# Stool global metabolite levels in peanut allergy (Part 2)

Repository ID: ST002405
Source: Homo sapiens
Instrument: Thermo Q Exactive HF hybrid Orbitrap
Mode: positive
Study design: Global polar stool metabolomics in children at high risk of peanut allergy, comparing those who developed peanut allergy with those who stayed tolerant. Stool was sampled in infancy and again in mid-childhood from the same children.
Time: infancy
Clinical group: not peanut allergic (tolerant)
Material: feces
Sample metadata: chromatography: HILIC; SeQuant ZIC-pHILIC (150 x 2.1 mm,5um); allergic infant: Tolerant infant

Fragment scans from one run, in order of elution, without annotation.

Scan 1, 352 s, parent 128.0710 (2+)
58.0662:16 69.0345:27 72.0453:15 79.0246:6 79.0545:6 82.0659:100 86.0607:100 86.3565:6 110.0610:7 128.0707:71

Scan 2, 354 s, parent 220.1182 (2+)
67.0554:7 70.0297:8 90.0556:100 95.0501:6 103.0760:6 116.0350:13 124.0761:8 184.0971:32 202.1078:56 220.1181:92

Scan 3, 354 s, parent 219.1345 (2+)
55.0551:5 60.0453:50 72.0816:100 82.1455:5 82.2102:5 86.0972:96 132.1022:57 173.1289:45 201.1230:8 219.1344:47

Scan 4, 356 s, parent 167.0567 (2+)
55.0299:7 78.4811:1 82.0407:6 94.0300:5 104.0137:2 110.0353:39 121.7706:1 134.0484:3 140.0344:13 167.0574:100

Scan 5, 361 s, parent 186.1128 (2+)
55.0552:4 70.0659:3 82.0658:30 100.0764:5 128.0708:100 186.1096:6

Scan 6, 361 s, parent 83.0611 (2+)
58.9374:14 70.6978:11 72.0539:14 75.1496:11 78.6144:11 83.0611:100 85.7723:12 85.8656:11 86.3642:11 96.2260:11

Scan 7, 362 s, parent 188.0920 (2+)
60.0454:16 79.0605:9 82.0660:16 83.0498:31 84.0450:41 111.0445:48 126.0553:27 128.0707:53 170.0811:100 188.0912:24

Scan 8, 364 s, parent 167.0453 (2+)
57.0344:3 66.0346:3 75.0447:2 78.0345:6 94.0294:17 104.0136:10 110.0353:11 122.0237:4 140.0343:55 167.0452:100

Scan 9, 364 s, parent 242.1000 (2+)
77.9395:1 83.0610:1 85.1606:1 112.0371:5 153.0523:5 217.9627:1 224.0895:6 242.1000:100

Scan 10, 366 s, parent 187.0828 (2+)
82.0659:5 83.0693:4 99.0559:13 115.0506:100 128.0709:8 129.0744:18 144.0770:48 170.0562:15

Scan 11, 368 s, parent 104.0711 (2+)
58.9285:21 68.5515:20 77.9323:20 85.0192:22 86.0606:78 87.0447:39 96.2121:21 104.0709:100 107.8638:25 121.7684:28

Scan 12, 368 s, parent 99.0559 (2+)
54.0348:3 81.0454:100 99.0557:9

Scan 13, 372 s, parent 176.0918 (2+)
70.0659:5 71.0500:4 88.0763:2 103.0548:7 130.0655:100 130.0860:9 130.1227:6 134.0814:3 176.0914:2

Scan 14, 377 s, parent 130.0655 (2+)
70.0659:2 71.0499:2 78.8708:1 88.0760:1 94.6057:1 95.0500:3 103.0548:10 105.0456:2 128.0497:2 130.0654:100

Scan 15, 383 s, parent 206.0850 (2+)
74.0067:12 82.0656:5 85.0654:7 116.0537:5 120.0116:8 160.0791:35 170.0819:5 188.0908:10 189.0581:5 206.0846:100

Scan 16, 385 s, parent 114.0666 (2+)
68.0502:2 69.0708:2 70.6936:1 72.0452:2 78.2044:1 79.0550:3 86.0720:9 96.0816:3 104.0824:1 114.0667:100

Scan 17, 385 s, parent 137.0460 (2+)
55.0299:1 77.7949:1 82.0408:2 85.0486:1 86.3615:1 89.0512:1 94.0405:4 110.0355:9 119.0355:7 137.0460:100

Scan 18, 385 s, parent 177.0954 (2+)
70.0660:4 71.0500:3 71.0692:4 72.0532:4 104.0580:5 130.0654:12 131.0689:100 131.0894:12 135.0851:2 160.0759:10

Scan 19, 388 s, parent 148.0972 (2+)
67.0550:20 77.9380:13 81.5178:14 85.0654:18 85.2673:13 85.3239:12 89.2760:13 113.0600:54 130.0866:39 131.0706:100

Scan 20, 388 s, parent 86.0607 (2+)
54.1229:1 69.0343:6 72.0870:1 78.4677:1 78.5103:1 78.5261:1 78.5681:1 82.0381:1 86.0608:100 99.3797:1

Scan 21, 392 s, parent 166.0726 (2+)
55.0300:1 69.0454:1 79.0298:1 94.0407:1 96.0562:1 107.0244:2 124.0509:8 142.0614:2 149.0460:14 166.0727:100

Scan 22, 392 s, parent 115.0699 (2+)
78.0231:1 81.5286:1 85.1969:1 85.2760:1 86.0721:2 87.0692:3 87.0756:6 93.5970:1 103.1345:1 115.0706:100

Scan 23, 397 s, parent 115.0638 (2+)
73.0486:18 86.0721:42 87.0690:38 87.0753:100 105.0858:15

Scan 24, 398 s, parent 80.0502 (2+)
53.0395:2 80.0503:100

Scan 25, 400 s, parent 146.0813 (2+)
86.0608:100 87.0447:4 100.0764:12 146.0814:6

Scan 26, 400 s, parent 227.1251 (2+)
112.0511:2 114.0666:100

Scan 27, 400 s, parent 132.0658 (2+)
55.0188:7 72.0452:80 77.9427:6 78.1063:6 81.6176:6 85.3717:6 86.0606:6 86.0970:39 90.0555:73 114.0554:100

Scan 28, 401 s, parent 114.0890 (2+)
72.0452:18 86.0720:100 104.0819:8

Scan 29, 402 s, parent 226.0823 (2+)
69.0455:3 94.0404:2 95.0246:9 112.0510:100 190.0614:6 208.0725:2 226.0835:3

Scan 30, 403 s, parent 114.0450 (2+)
72.0452:18 86.0720:100

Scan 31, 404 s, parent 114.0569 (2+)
72.0452:19 86.0719:100 104.0826:6

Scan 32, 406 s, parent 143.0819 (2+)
77.9384:2 81.0455:85 82.0533:3 82.2169:2 86.0008:3 86.0977:2 95.0611:45 107.8724:2 125.0714:61 143.0817:100

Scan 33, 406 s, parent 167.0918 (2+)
57.0344:82 75.0449:100 87.0449:10 93.0553:42 119.0706:12 121.0846:39 131.0703:12 140.0343:12 150.0493:10 167.0915:17

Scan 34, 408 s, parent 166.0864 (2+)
93.0706:3 103.0548:16 107.0242:2 120.0811:100 124.0507:11 131.0495:3 142.0609:2 149.0240:9 149.0460:19

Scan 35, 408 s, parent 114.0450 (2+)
72.0452:29 86.0719:100

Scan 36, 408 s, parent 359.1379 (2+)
57.0344:12 68.9979:19 70.0013:7 111.0082:10 112.0114:7 214.0431:12 278.0938:8 288.0797:69 306.0903:49 324.1010:100

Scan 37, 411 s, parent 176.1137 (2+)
70.0660:6 111.0815:17 112.0761:13 129.1049:100 130.0655:9 130.0865:29 130.1229:8 140.0797:3 158.0807:13 176.1135:8

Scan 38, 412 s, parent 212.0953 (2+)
58.0660:4 72.0816:3 83.0611:1 88.0764:1 90.0919:2 95.0613:1 123.0114:3 166.0978:3 168.1134:1 212.0953:100

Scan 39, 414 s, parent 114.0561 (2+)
55.0187:9 72.0452:50 86.0719:100 104.0823:9

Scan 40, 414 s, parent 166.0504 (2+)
93.0705:3 103.0547:16 120.0811:100 131.0493:3 149.0236:6

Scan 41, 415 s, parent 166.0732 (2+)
93.0705:3 103.0547:16 120.0812:100 131.0494:3 149.0236:5 166.0723:6

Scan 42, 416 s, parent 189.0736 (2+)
69.0706:2 72.0817:1 75.0562:2 85.3680:1 86.0971:24 121.7839:1 132.1021:16 143.1180:19 159.0637:1 189.0735:100

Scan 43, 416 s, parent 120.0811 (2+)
53.0395:1 77.0394:1 91.0549:5 93.0705:7 95.0496:3 103.0548:36 105.0452:2 120.0812:100

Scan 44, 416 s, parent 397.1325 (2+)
57.0344:32 68.9979:28 75.0449:13 103.0395:11 111.0082:14 139.0027:11 213.0395:27 287.0762:23 379.1236:100 397.1342:55

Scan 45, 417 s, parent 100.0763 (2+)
55.0551:2 56.0504:15 72.0816:1 78.4095:1 78.4717:1 82.0659:4 83.0864:1 100.0763:100 107.8694:1

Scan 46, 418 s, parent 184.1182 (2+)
57.0344:38 75.0449:60 87.0447:5 93.0552:27 101.0603:7 119.0706:22 131.0705:19 149.0810:16 167.0916:100

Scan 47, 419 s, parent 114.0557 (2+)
55.0187:19 60.0452:11 68.0503:5 72.0452:95 86.0720:100 104.0823:5

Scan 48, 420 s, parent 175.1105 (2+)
55.0552:4 72.0815:25 110.0784:18 128.1014:100 129.1051:9 139.0761:4 157.0867:4 175.1098:14

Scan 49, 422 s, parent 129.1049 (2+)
57.0531:1 78.8190:1 78.8239:1 86.1391:1 86.1494:1 98.0784:4 100.0939:5 101.0698:2 111.0816:29 129.1049:100

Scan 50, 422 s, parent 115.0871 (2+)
70.0660:100 97.0766:8 115.0870:24

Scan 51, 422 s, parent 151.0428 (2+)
69.0343:54 71.0500:5 87.0447:94 97.0654:5 105.0372:15 115.0758:4 133.0319:100 151.0424:4

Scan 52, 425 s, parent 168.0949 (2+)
57.0344:84 58.0378:100 75.0449:99 76.0482:93 93.0553:25 94.0589:23 120.0816:77 121.0844:21 122.0885:63 168.0932:19

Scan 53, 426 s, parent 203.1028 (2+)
57.0344:14 68.9979:22 87.0081:8 112.0759:19 129.0186:15 130.0502:14 140.0707:58 143.0340:100 185.0435:8 186.0763:35

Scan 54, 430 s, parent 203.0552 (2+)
57.0344:14 68.9979:18 87.0083:9 112.0762:16 129.0183:15 130.0500:10 140.0707:40 143.0340:100 186.0763:27 203.0551:17

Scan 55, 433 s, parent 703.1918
271.0422:2 317.0847:2 363.0901:100

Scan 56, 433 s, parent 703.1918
271.0425:3 317.0836:2 363.0899:100

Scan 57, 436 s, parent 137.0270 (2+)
55.0188:37 55.0300:15 65.0064:18 67.0300:7 73.0292:38 82.0407:21 94.0406:48 110.0353:100 119.0164:22 119.0356:80

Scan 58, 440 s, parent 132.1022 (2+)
69.0342:3 78.6566:2 86.0972:100 96.2196:2 97.0291:2 114.0554:8 115.0393:29 132.1021:9 152.8021:2

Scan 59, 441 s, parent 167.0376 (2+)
57.0344:100 65.0064:19 75.0449:99 87.0448:11 93.0553:21 103.0396:57 121.0323:46 121.0847:37 131.0706:11 167.0368:15

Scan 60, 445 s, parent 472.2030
86.0971:46 132.1022:100 472.2034:15
